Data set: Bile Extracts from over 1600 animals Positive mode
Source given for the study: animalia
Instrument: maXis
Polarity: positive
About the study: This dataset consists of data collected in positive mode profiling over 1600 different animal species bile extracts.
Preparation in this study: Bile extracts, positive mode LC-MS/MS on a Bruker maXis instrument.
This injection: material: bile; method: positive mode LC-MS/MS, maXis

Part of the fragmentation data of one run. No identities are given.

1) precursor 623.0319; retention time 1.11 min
(540.0056,1000)
(623.0314,876)
(477.9882,379)
(558.0176,317)
(393.9711,240)
(475.9923,223)
(455.9864,214)
(415.9727,148)
(413.9762,142)
(541.0062,121)
(331.9521,115)
(351.9602,106)
(457.9857,72)
(289.9454,61)
(287.9489,54)
(329.9576,53)
(478.9934,51)
(291.9381,47)
(373.9559,45)
(311.9502,44)
(395.9658,43)
(333.9492,42)
(309.9546,42)
(247.9347,39)
(353.9525,37)
(269.9379,37)
(125.9959,36)
(349.9577,35)

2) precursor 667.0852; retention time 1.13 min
(622.0286,1000)
(623.0270,170)
(621.9345,100)
(539.9961,72)
(557.9780,47)
(477.9804,42)
(316.1248,40)
(354.0571,35)

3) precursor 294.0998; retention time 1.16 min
(123.0826,1000)
(151.0757,559)
(95.0880,260)
(126.0220,193)
(105.0723,98)
(108.0130,87)
(95.0651,78)
(152.0567,72)
(124.0792,70)
(141.0920,51)
(96.0877,50)
(107.0900,45)
(152.0835,44)
(176.1097,41)
(220.1291,39)
(248.1414,39)
(106.0763,38)
(151.0362,37)
(226.9205,36)
(274.1311,36)
(252.1016,36)
(129.0597,35)
(259.1490,35)
(109.0656,34)
(246.1143,34)
(121.1037,33)
(181.9923,33)
(109.0102,33)

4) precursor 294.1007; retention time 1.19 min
(123.0820,1000)
(126.0238,536)
(151.0760,518)
(105.0681,174)
(124.0826,124)
(95.0845,118)
(108.0143,111)
(228.1248,83)
(152.0801,68)
(109.0621,62)
(141.0950,56)
(274.1245,54)
(107.0845,50)
(125.0911,48)
(128.0182,44)
(258.0779,44)
(107.9252,42)
(133.0702,42)
(166.0880,42)
(125.0640,38)
(215.1372,38)
(107.0511,37)
(96.0882,36)
(151.0324,36)
(276.0956,36)
(124.1010,35)
(160.0905,34)
(123.0032,33)

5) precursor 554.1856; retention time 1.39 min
(217.1227,1000)
(342.1397,604)
(199.1127,425)
(324.1225,317)
(189.1300,298)
(171.1163,250)
(343.1424,196)
(157.0985,189)
(126.0244,189)
(175.1097,153)
(325.1278,149)
(218.1151,135)
(205.1274,101)
(235.1324,99)
(126.0095,94)
(233.1197,93)
(350.0479,92)
(158.1052,85)
(207.0804,84)
(358.1230,82)
(187.1195,81)
(191.1407,81)
(159.0725,80)
(350.0008,80)
(177.1283,74)
(175.0774,73)
(191.1133,73)
(131.1001,70)

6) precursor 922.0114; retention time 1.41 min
(922.0115,1000)
(316.0876,165)
(302.0877,72)
(338.0634,69)
(338.0246,58)
(364.0697,50)
(247.0694,49)
(294.0891,49)
(678.0135,45)
(613.9282,44)
(422.1279,43)
(316.0586,43)
(351.0627,43)
(398.1158,42)
(278.1004,41)
(322.0325,40)
(457.0925,39)
(400.1286,39)
(642.0491,39)

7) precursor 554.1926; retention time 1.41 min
(342.1334,1000)
(217.1209,927)
(157.1020,344)
(324.1237,330)
(171.1181,306)
(199.1149,260)
(343.1463,244)
(189.1289,233)
(175.1140,231)
(344.1357,198)
(190.1354,176)
(235.1327,162)
(191.1484,155)
(147.0804,142)
(161.0968,124)
(173.1250,123)
(218.1317,115)
(217.0790,106)
(175.0764,103)
(177.0861,100)
(176.1181,95)
(147.1155,94)
(326.1096,91)
(126.0144,88)
(358.1050,76)
(145.1023,70)
(342.0605,70)
(148.0817,69)

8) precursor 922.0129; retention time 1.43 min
(922.0075,1000)
(316.0773,160)
(338.0634,145)
(677.9785,58)
(337.9923,53)
(789.9733,53)
(383.0805,50)
(364.1260,47)
(388.0746,47)
(628.1271,46)
(565.9647,46)
(312.0800,44)

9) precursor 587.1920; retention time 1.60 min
(151.0779,1000)
(276.0915,445)
(126.0220,298)
(294.1006,264)
(152.0817,195)
(123.0809,162)
(248.0980,86)
(350.0413,85)
(258.0776,74)
(557.9955,69)
(278.0769,61)
(277.0541,60)
(294.0549,52)
(338.0527,52)
(292.0824,51)
(413.9789,45)
(153.0827,43)
(276.0370,43)
(105.0706,41)
(280.1196,41)
(96.0914,38)
(124.0807,36)
(396.0873,36)
(206.1067,36)
(249.0979,35)
(460.0682,35)
(396.1628,34)
(125.0550,34)

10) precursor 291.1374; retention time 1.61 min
(123.0812,1000)
(126.0226,578)
(273.1232,387)
(151.0758,373)
(95.0851,188)
(227.1238,138)
(137.0598,107)
(105.0718,96)
(165.0558,90)
(245.1303,87)
(125.9892,80)
(199.1192,77)
(274.1361,74)
(276.0819,67)
(291.1390,58)
(107.0471,53)
(255.1131,53)
(165.0381,50)
(245.1091,49)
(109.0618,47)
(108.0100,46)
(133.0351,46)
(105.0603,43)
(216.0683,41)
(118.0362,39)
(201.0836,38)
(127.0574,37)
(138.0555,36)

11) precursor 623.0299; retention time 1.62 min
(540.0073,1000)
(623.0328,934)
(477.9874,378)
(558.0182,322)
(393.9706,267)
(475.9940,224)
(455.9895,184)
(415.9740,147)
(413.9786,144)
(331.9538,123)
(541.0060,107)
(351.9599,95)
(350.0572,93)
(457.9848,87)
(289.9443,73)
(353.9530,63)
(291.9412,53)
(329.9589,53)
(373.9670,53)
(478.9925,48)
(269.9388,47)
(125.9947,46)
(352.9431,45)
(333.9487,44)
(287.9484,44)
(290.9243,40)
(354.9404,38)
(394.9746,34)

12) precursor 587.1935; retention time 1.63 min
(151.0766,1000)
(276.0923,377)
(126.0231,284)
(294.1018,249)
(123.0820,178)
(152.0804,137)
(248.0889,67)
(295.1075,50)
(276.0486,47)
(350.0505,45)
(277.0903,42)
(125.9937,40)
(152.0522,33)
(278.1049,33)
(124.0825,31)

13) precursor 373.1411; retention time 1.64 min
(350.0625,1000)
(332.0446,722)
(199.9899,460)
(242.0697,368)
(218.0052,227)
(306.0729,192)
(233.1216,166)
(225.0508,128)
(351.0616,126)
(189.0939,122)
(242.0439,122)
(181.9777,120)
(243.0506,120)
(268.0205,96)
(163.9660,83)
(248.1276,77)
(217.9738,76)
(168.1026,75)
(162.1002,70)
(314.0262,69)
(352.0717,68)
(368.0630,65)
(331.9803,65)
(334.0467,64)
(324.0637,63)
(145.0643,62)
(100.0120,60)
(148.0592,58)

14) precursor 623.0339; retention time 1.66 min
(540.0068,1000)
(623.0323,957)
(477.9885,404)
(558.0164,342)
(475.9940,247)
(393.9714,220)
(455.9864,211)
(331.9577,149)
(413.9761,146)
(415.9720,144)
(541.0100,127)
(350.0564,123)
(351.9604,110)
(289.9439,69)
(457.9799,58)
(353.9575,56)
(287.9465,52)
(373.9648,51)
(311.9483,51)
(125.9929,50)
(291.9401,49)
(395.9634,47)
(478.9865,46)
(333.9512,46)
(391.9738,45)
(559.0223,44)
(414.9636,44)
(290.9223,42)

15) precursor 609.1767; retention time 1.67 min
(316.0817,1000)
(148.0052,573)
(298.0706,250)
(318.0760,136)
(336.0762,127)
(317.0890,121)
(350.0577,98)
(191.0856,71)
(151.0766,70)
(278.1021,59)
(276.0851,55)
(270.0735,44)
(190.0919,43)
(165.0901,41)
(350.0323,40)
(189.0451,39)
(150.0068,39)
(147.9520,37)
(441.0530,36)
(294.1053,35)
(299.0765,33)
(293.1053,32)
(593.0526,32)
(277.0962,31)

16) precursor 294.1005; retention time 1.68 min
(123.0818,1000)
(151.0764,463)
(126.0244,390)
(95.0876,203)
(105.0716,142)
(124.0868,123)
(108.0135,66)
(133.0638,53)
(152.0775,35)
(141.0930,33)
(109.0670,33)

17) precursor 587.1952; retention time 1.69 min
(151.0760,1000)
(276.0902,621)
(126.0237,438)
(294.0985,279)
(123.0803,216)
(277.0895,118)
(248.0963,113)
(152.0790,103)
(258.0861,69)
(169.0891,64)
(295.0950,52)
(133.0664,42)
(128.0166,36)
(296.0847,33)

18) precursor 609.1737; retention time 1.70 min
(316.0848,1000)
(148.0052,538)
(298.0750,161)
(317.0754,124)
(336.0668,115)
(151.0746,74)
(149.0093,66)
(276.0922,54)
(190.0850,53)
(350.0520,52)
(318.0663,50)
(334.0347,49)
(315.9708,49)
(173.9858,40)
(297.9886,39)
(432.0902,38)
(372.0282,37)
(299.0874,35)
(319.0801,35)
(149.9924,33)
(234.0707,33)
(350.0228,33)
(434.0794,33)
(294.1031,32)
(123.0611,31)
(191.0715,31)
(593.1222,30)

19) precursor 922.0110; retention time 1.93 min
(922.0162,1000)
(338.0634,104)
(555.1199,65)
(789.9782,62)
(347.9927,43)
(358.0141,42)

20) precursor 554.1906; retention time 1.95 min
(342.1351,1000)
(217.1226,987)
(324.1241,489)
(171.1174,418)
(199.1092,405)
(189.1265,391)
(157.1030,311)
(126.0248,251)
(175.1146,228)
(325.1198,175)
(218.1289,160)
(175.0804,150)
(343.1400,146)
(158.1045,131)
(191.1405,122)
(200.1159,101)
(286.1037,96)
(173.1036,90)
(344.1274,86)
(286.0769,83)
(161.0663,80)
(176.1132,79)
(173.1256,74)
(135.0806,72)
(145.0871,68)
(235.1374,64)
(145.1018,63)
(300.1286,62)

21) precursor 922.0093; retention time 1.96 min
(922.0162,1000)
(338.0558,119)
(608.0452,58)
(614.1347,58)
(302.1136,54)
(614.1034,53)
(564.5097,50)
(404.0921,44)
(669.0772,44)
(415.1396,42)
(530.8442,42)
(598.1005,42)

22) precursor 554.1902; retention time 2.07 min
(217.1233,1000)
(342.1371,993)
(199.1127,503)
(324.1240,497)
(189.1274,381)
(171.1182,363)
(157.1031,362)
(175.1133,253)
(126.0230,202)
(218.1249,147)
(343.1353,145)
(325.1277,137)
(175.0770,126)
(173.1333,86)
(173.0973,77)
(200.1175,72)
(191.1402,71)
(344.1405,68)
(161.1020,67)
(286.0790,66)
(360.1493,61)
(190.1360,60)
(149.0990,57)
(298.1092,54)
(235.1306,52)
(119.0882,46)
(131.0847,44)
(342.0634,42)

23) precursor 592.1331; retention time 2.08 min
(434.1155,1000)
(416.1103,284)
(435.1203,178)
(398.0914,160)
(436.1068,155)
(372.1164,116)
(417.1122,78)
(592.1398,73)
(380.0990,56)
(199.9921,49)
(388.1160,43)
(399.1118,42)
(380.0705,40)
(163.9843,37)
(439.1172,35)
(457.1372,34)
(398.0316,32)
(140.1062,30)

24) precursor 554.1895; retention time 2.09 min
(217.1224,1000)
(342.1355,923)
(324.1276,535)
(199.1142,507)
(171.1189,391)
(189.1282,371)
(157.1039,351)
(175.1139,325)
(343.1422,181)
(126.0240,177)
(218.1229,114)
(200.1176,111)
(191.1432,99)
(173.1303,96)
(325.1272,92)
(175.0781,82)
(344.1461,80)
(173.0981,79)
(176.1131,69)
(172.1228,68)
(161.1008,67)
(147.0846,61)
(298.1067,53)
(143.0869,51)
(131.0848,47)
(145.0961,47)
(181.1051,44)
(190.1352,44)

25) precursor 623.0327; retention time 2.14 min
(540.0059,1000)
(623.0303,921)
(477.9891,394)
(558.0193,360)
(393.9694,239)
(475.9948,227)
(455.9840,209)
(413.9764,187)
(331.9546,159)
(415.9728,152)
(541.0104,137)
(351.9610,102)
(289.9461,80)
(559.0178,71)
(287.9536,59)
(457.9887,57)
(329.9582,53)
(478.9896,53)
(269.9360,48)
(353.9579,48)
(395.9631,46)
(373.9670,41)
(291.9350,40)
(311.9451,39)
(352.9437,39)
(476.9994,38)
(496.0023,38)
(411.9824,37)

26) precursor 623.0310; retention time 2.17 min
(540.0055,1000)
(623.0327,863)
(477.9908,398)
(558.0157,386)
(475.9940,266)
(393.9732,257)
(455.9856,194)
(413.9757,153)
(415.9733,136)
(331.9542,135)
(541.0090,125)
(351.9576,99)
(457.9881,63)
(289.9462,58)
(478.9897,58)
(395.9653,50)
(559.0250,50)
(373.9576,49)
(353.9518,49)
(333.9487,45)
(287.9473,45)
(269.9383,43)
(204.9754,40)
(493.9960,38)
(291.9391,36)
(290.9235,36)
(292.9299,35)
(416.9544,34)

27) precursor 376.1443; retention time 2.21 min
(163.0756,1000)
(147.0804,590)
(233.1170,458)
(187.1153,395)
(205.1237,393)
(175.1136,342)
(215.1099,333)
(189.0921,243)
(163.1124,227)
(164.0819,211)
(157.1044,200)
(199.1116,165)
(175.0773,162)
(191.1107,151)
(244.0891,148)
(173.0992,145)
(231.0999,138)
(206.1288,134)
(161.1353,124)
(216.1115,124)
(188.1142,121)
(217.1175,118)
(135.0783,114)
(234.1302,113)
(162.0599,109)
(203.1081,106)
(190.0950,93)
(374.0448,91)

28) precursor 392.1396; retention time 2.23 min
(175.1130,1000)
(203.1092,990)
(231.1008,281)
(185.0937,191)
(204.1096,171)
(175.0784,167)
(149.0271,130)
(224.1258,117)
(176.1136,109)
(349.1528,83)
(178.1247,79)
(126.0230,76)
(161.0943,74)
(232.1036,72)
(136.1097,67)
(133.1029,66)
(196.1320,57)
(185.0600,52)
(222.1169,52)
(190.0974,49)
(207.1107,49)
(225.1229,49)
(349.1309,49)
(297.0706,49)
(314.1034,47)
(147.1125,47)
(204.0610,45)
(201.0957,44)

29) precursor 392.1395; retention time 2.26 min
(175.1142,1000)
(203.1080,947)
(231.1018,212)
(224.1283,149)
(185.0954,132)
(232.1058,130)
(176.1174,105)
(204.1107,104)
(175.0493,103)
(189.0901,97)
(249.1071,96)
(185.0710,84)
(178.1281,81)
(314.0930,81)
(149.0287,80)
(161.0998,71)
(171.1214,70)
(349.1418,68)
(196.1333,67)
(159.0793,59)
(147.1127,58)
(193.0923,55)
(167.0737,51)
(163.1102,47)
(95.0526,45)
(225.1195,44)
(374.1225,42)
(144.0875,41)

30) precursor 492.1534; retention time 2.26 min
(492.1495,1000)
(194.0505,159)
(202.0936,53)
(113.0252,52)
(336.0504,45)
(185.0890,44)
(219.0857,42)
(368.1225,41)
(108.9924,41)
(348.0400,39)
(375.0427,37)
(312.0654,37)

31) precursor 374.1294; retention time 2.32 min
(163.0771,1000)
(205.1244,694)
(233.1165,588)
(187.1113,379)
(203.1079,341)
(147.0787,308)
(352.0760,305)
(175.1140,302)
(175.0756,282)
(149.0965,251)
(189.0931,246)
(215.1070,220)
(163.1105,204)
(159.1167,196)
(119.0835,181)
(199.9903,175)
(191.1097,123)
(204.1068,118)
(161.1009,114)
(148.0890,110)
(334.0573,101)
(244.0888,101)
(173.0935,90)
(177.0942,88)
(172.0863,87)
(157.1007,86)
(185.0873,86)
(190.0182,86)

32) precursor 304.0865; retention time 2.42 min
(137.0619,1000)
(179.0729,209)
(109.0624,130)
(135.0815,130)
(138.0662,118)
(121.1053,96)
(126.0247,92)
(151.1092,82)
(133.0678,77)
(151.0782,64)
(197.0777,59)
(135.0477,55)
(139.0626,55)
(152.0598,54)
(270.1466,51)
(107.0548,49)
(136.0829,49)
(149.0544,48)
(180.0681,48)
(111.0452,47)
(159.0792,46)
(189.0835,46)
(268.0284,46)
(143.0924,44)
(219.0537,44)

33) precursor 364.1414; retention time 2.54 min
(191.0713,1000)
(305.1530,785)
(240.1076,424)
(149.0623,394)
(177.0498,389)
(219.1036,249)
(149.0457,245)
(219.0595,235)
(316.0811,204)
(126.0256,198)
(258.1153,181)
(196.1149,178)
(220.0743,177)
(195.0705,171)
(304.1086,170)
(189.0950,167)
(204.0650,167)
(175.1107,161)
(199.0602,158)
(243.1197,158)
(300.1162,150)
(213.1020,134)
(282.0837,131)
(161.0577,130)
(241.1210,130)
(271.1151,128)
(123.0295,127)
(158.0505,125)

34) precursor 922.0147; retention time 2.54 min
(922.0117,1000)
(301.0673,488)
(358.1351,102)
(336.0866,101)
(433.9549,71)
(546.0968,70)
(380.1003,68)
(302.0539,67)
(364.1042,59)
(414.0999,57)
(369.0545,54)
(488.1158,54)
(817.1899,52)
(406.0745,50)
(436.1158,50)
(517.1865,49)

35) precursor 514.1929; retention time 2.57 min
(349.1831,1000)
(388.1819,340)
(237.0917,329)
(195.0766,279)
(349.1446,260)
(361.1800,234)
(387.1499,184)
(192.0351,151)
(165.0638,143)
(340.0995,142)
(413.1113,141)
(350.1861,130)
(261.1302,127)
(232.0219,125)
(141.0191,119)
(320.0770,112)
(370.1061,112)
(382.1064,110)
(432.2245,102)
(496.1597,99)
(173.0789,99)
(261.1063,99)
(322.1235,99)
(364.0832,96)
(194.0790,88)
(203.0825,88)
(426.1433,86)
(238.0689,85)

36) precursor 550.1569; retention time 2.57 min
(189.0926,1000)
(550.1553,313)
(231.1020,227)
(356.1123,180)
(203.1087,127)
(161.0977,121)
(298.0699,114)
(190.0965,113)
(314.0972,113)
(205.1259,84)
(338.1091,78)
(163.1139,73)
(147.0811,71)
(492.1550,67)
(217.1260,62)
(145.0644,62)
(357.1164,60)
(204.1083,57)
(175.1189,55)
(191.1099,54)
(171.0831,51)
(213.0912,45)
(210.0444,45)
(194.0497,44)
(185.0964,44)
(189.1256,43)
(492.0914,42)
(143.0808,34)

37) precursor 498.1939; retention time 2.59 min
(373.1830,1000)
(137.0983,249)
(306.1340,213)
(374.1878,197)
(179.1071,172)
(181.1234,162)
(126.0210,161)
(131.0427,148)
(153.1302,122)
(197.0835,120)
(305.1240,120)
(180.1150,115)
(135.1200,103)
(193.0266,83)
(304.1225,82)
(151.1113,60)
(270.0749,59)
(234.0758,56)
(372.1888,55)
(163.1087,54)
(119.0803,51)
(302.1015,51)
(197.0489,50)
(151.0791,49)
(148.0080,47)
(177.0365,47)
(326.1068,45)
(216.0338,41)

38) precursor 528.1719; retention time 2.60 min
(528.1697,1000)
(363.1644,736)
(189.0907,647)
(403.1841,292)
(375.1499,156)
(345.1597,145)
(408.1287,136)
(364.1629,121)
(402.1797,115)
(161.1031,105)
(212.0430,104)
(217.1136,100)
(452.1633,98)
(364.1071,91)
(320.0760,90)
(314.1032,81)
(148.0056,77)
(470.1654,72)
(349.1814,69)
(225.0970,68)
(338.0920,68)
(368.0722,67)
(190.0970,66)
(305.1677,66)
(388.2065,63)
(470.1071,62)
(352.1180,59)
(484.1295,58)

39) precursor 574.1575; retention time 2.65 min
(255.0999,1000)
(380.1042,967)
(233.1151,708)
(148.0067,463)
(572.1969,402)
(229.1209,360)
(381.1201,302)
(234.1217,280)
(256.1059,263)
(407.1860,224)
(254.1142,185)
(175.0801,182)
(217.1149,151)
(279.0998,142)
(382.1104,141)
(345.1502,139)
(191.1033,136)
(408.1986,121)
(398.1092,118)
(452.1641,100)
(124.0841,92)
(251.1049,87)
(109.0319,86)
(205.1205,86)
(315.0641,86)
(318.1259,84)
(408.1213,81)
(362.1407,80)

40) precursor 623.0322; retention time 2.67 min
(540.0082,1000)
(623.0319,934)
(477.9904,322)
(558.0177,290)
(455.9872,220)
(475.9934,200)
(393.9676,198)
(413.9767,144)
(331.9542,128)
(415.9731,127)
(541.0126,98)
(351.9600,76)
(289.9466,74)
(457.9826,67)
(478.9798,64)
(353.9558,56)
(269.9390,51)
(329.9596,47)
(287.9469,43)
(333.9521,42)
(371.9662,42)
(373.9638,41)
(559.0193,40)
(274.9307,38)
(311.9512,38)
(290.9293,35)
(125.9943,35)
(352.9432,34)

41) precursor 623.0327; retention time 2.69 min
(540.0061,1000)
(623.0306,852)
(477.9906,403)
(558.0173,381)
(475.9923,263)
(393.9718,253)
(455.9872,205)
(415.9736,178)
(413.9777,158)
(331.9543,136)
(541.0106,120)
(289.9444,87)
(351.9581,79)
(353.9570,72)
(290.9248,69)
(457.9833,59)
(478.9905,59)
(287.9504,55)
(373.9622,48)
(349.9659,48)
(269.9357,45)
(291.9384,45)
(274.9368,44)
(352.9448,42)
(311.9456,42)
(329.9600,41)
(559.0220,40)
(391.9716,40)

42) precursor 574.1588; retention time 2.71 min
(233.1177,1000)
(572.2022,761)
(380.1130,720)
(255.0958,715)
(148.0035,436)
(407.1949,344)
(234.1186,204)
(382.1208,201)
(229.1173,191)
(381.1139,177)
(370.0653,149)
(256.1014,140)
(446.1950,138)
(388.0636,133)
(191.1103,108)
(135.0753,105)
(558.2126,102)
(364.1115,94)
(175.0766,90)
(205.1313,86)
(372.0650,83)
(407.1511,82)
(408.1988,81)
(384.0755,80)
(514.1713,73)
(176.0732,71)
(380.0059,71)
(217.1013,67)

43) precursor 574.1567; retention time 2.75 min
(233.1171,1000)
(380.1147,984)
(255.1025,627)
(572.1993,538)
(148.0039,514)
(381.1162,214)
(229.1199,194)
(407.1831,182)
(175.0796,175)
(234.1218,116)
(256.1020,112)
(205.1214,104)
(382.1160,84)
(349.1849,63)
(191.1066,59)
(254.1148,59)
(446.2001,55)
(206.1244,53)
(149.0986,51)
(447.1947,51)
(215.1071,49)
(419.1817,49)
(407.1139,48)
(400.1060,47)
(572.1041,47)
(234.0927,42)
(229.0815,41)
(363.1243,40)

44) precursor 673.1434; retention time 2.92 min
(374.0574,1000)
(356.0475,263)
(340.0826,156)
(375.0596,147)
(376.0557,64)
(397.0775,47)
(357.0494,41)

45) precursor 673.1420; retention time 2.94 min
(374.0568,1000)
(340.0807,286)
(356.0468,281)
(375.0616,182)
(376.0555,105)
(397.0750,62)
(357.0500,49)
(215.0656,44)
(341.0907,43)
(148.0083,41)
(193.0893,39)

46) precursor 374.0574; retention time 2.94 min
(205.1239,1000)
(233.1160,288)
(177.1274,240)
(161.1002,218)
(253.0175,209)
(191.1110,192)
(207.1009,142)
(205.0844,136)
(243.0930,124)
(356.0598,113)
(135.0813,110)
(374.0597,109)
(206.1262,105)
(163.0804,103)
(163.1147,94)
(190.0869,93)
(252.9901,91)
(149.0637,89)
(191.0643,79)
(189.0899,78)
(372.0196,75)
(203.1092,72)
(175.1079,69)
(204.1043,69)
(148.0794,65)
(314.0932,65)
(147.1171,65)
(249.1155,63)

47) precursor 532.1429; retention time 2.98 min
(191.1076,1000)
(189.0928,285)
(148.0060,173)
(149.0980,158)
(190.0905,107)
(338.0895,87)
(163.1149,85)
(308.0942,75)
(149.0767,74)
(217.0896,73)
(356.0843,69)
(126.0246,68)
(159.0842,67)
(193.1178,66)
(339.1429,66)
(188.1120,59)
(355.1230,54)
(423.0752,51)
(165.0702,50)
(192.1011,50)
(328.1136,50)
(99.0858,49)
(342.1249,48)
(188.0890,48)
(175.1184,47)
(341.1539,47)
(189.1223,47)
(339.1121,47)

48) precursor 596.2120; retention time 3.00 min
(342.1363,1000)
(197.0831,414)
(259.1454,397)
(217.1240,310)
(274.0747,305)
(231.1498,294)
(175.1143,231)
(189.1239,178)
(384.1545,178)
(343.1349,154)
(385.1447,120)
(359.1620,115)
(260.1504,83)
(344.1353,78)
(191.1440,70)
(386.1562,69)
(126.0233,62)
(198.0882,60)
(324.1218,60)
(190.1302,60)
(218.1200,57)
(151.1119,52)
(210.0468,52)
(135.0824,52)
(234.0785,48)
(232.1440,44)
(342.0584,40)
(259.1033,38)

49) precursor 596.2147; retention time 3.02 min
(197.0828,1000)
(342.1353,847)
(259.1462,424)
(217.1261,355)
(189.1258,223)
(175.1148,220)
(384.1614,189)
(343.1388,183)
(231.1523,177)
(191.1463,136)
(359.1649,130)
(385.1544,125)
(418.1771,114)
(175.0922,111)
(198.0792,108)
(234.0792,105)
(274.0585,100)
(169.0875,96)
(235.1055,96)
(338.0455,93)
(135.0831,91)
(171.1020,87)
(235.0757,83)
(344.1390,82)
(218.1361,79)
(206.0562,78)
(233.1174,75)
(314.1045,75)

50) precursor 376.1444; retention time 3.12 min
(149.0972,1000)
(163.1116,996)
(191.1090,690)
(205.1208,526)
(126.0227,456)
(233.1172,394)
(189.0949,369)
(203.1103,265)
(316.1214,263)
(149.0673,243)
(161.0975,243)
(147.0827,240)
(109.0635,226)
(177.1295,225)
(159.1186,199)
(181.1236,191)
(119.0890,180)
(151.0763,177)
(276.0910,171)
(161.1372,155)
(135.0840,154)
(164.1163,153)
(123.0860,131)
(145.1031,131)
(161.0685,126)
(177.0899,126)
(162.1013,118)
(190.0919,118)

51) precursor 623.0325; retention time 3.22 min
(540.0067,1000)
(623.0300,984)
(477.9888,380)
(558.0179,346)
(475.9935,242)
(455.9888,216)
(393.9695,213)
(415.9705,148)
(413.9762,139)
(541.0109,131)
(331.9526,113)
(351.9554,83)
(289.9453,69)
(457.9839,65)
(125.9931,55)
(478.9812,51)
(287.9461,46)
(309.9516,45)
(329.9612,45)
(269.9370,45)
(353.9533,44)
(333.9488,41)
(373.9623,41)
(416.9569,39)
(290.9309,39)
(395.9683,38)
